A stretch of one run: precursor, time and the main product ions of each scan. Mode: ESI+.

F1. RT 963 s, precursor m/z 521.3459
strong (>30%): 463.278 463.287 463.293 463.302
medium (5-30%): 463.318

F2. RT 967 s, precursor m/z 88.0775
strong (>30%): 88.112 88.113 88.114 88.116
medium (5-30%): 88.110 88.117

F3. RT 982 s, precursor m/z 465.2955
strong (>30%): 465.294
medium (5-30%): 181.029 301.134 301.138 405.229 448.108 448.132

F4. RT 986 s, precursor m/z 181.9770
strong (>30%): 139.970 181.973 181.977 181.981
medium (5-30%): 78.952 121.955 123.972 139.965 163.970 163.979

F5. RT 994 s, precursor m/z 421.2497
strong (>30%): 421.247
medium (5-30%): 59.063

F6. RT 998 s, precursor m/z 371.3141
strong (>30%): 355.057

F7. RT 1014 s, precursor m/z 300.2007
strong (>30%): 283.163 283.170 283.175 283.180 300.197 300.205
medium (5-30%): 89.060 133.079 177.111 283.159 283.270

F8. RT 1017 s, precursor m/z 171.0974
strong (>30%): 72.049 89.073 89.076 171.095
medium (5-30%): 84.078 112.091

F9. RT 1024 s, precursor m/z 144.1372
strong (>30%): 102.089 144.137
medium (5-30%): 59.065 60.043 60.050 99.088 102.092 102.095 102.127

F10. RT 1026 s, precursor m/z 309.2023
strong (>30%): 309.130 309.182 309.187 309.195 309.200 309.207 309.217 309.229
medium (5-30%): 309.085 309.115 309.125 309.145 309.152 309.172 309.225 309.237 309.249

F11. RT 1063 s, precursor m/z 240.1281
strong (>30%): 127.087 179.021 180.023 180.027 180.985 198.091 240.127

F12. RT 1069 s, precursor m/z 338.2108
strong (>30%): 59.063 338.209
medium (5-30%): 60.064 60.071 233.161

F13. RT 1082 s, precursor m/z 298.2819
strong (>30%): 298.284
medium (5-30%): 210.195 240.169 248.238 248.243 253.916 266.246 266.258 280.155 280.931 281.089 282.066

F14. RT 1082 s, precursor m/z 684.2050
strong (>30%): 684.202 684.209
weak (<5%): 221.083 281.061 301.092 341.024 355.057 429.068 438.940 446.115 497.917 560.804 569.500 584.689 621.837 666.198

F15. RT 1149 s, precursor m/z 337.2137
strong (>30%): 59.064 337.213 337.218
medium (5-30%): 59.077 84.082 91.054 98.974 253.095 254.117 254.155

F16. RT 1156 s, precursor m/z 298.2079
strong (>30%): 138.134 248.243 248.247 256.958 256.962 266.244 266.249 266.256 266.263 298.204

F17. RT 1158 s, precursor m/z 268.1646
strong (>30%): 125.110 143.152 152.108 167.155 195.097 209.162 226.150 251.186 268.164

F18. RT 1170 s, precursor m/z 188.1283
strong (>30%): 146.914 146.917 146.923 188.129
medium (5-30%): 89.023 128.064 135.082 146.085 146.957 156.099 159.973

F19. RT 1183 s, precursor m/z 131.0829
strong (>30%): 58.075 72.047 75.102 86.059 87.007 87.051 100.084 101.059 131.082

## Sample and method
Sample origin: Homo sapiens
Preparation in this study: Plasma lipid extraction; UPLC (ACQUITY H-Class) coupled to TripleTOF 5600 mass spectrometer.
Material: plasma
Clinical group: cervical cancer
Study: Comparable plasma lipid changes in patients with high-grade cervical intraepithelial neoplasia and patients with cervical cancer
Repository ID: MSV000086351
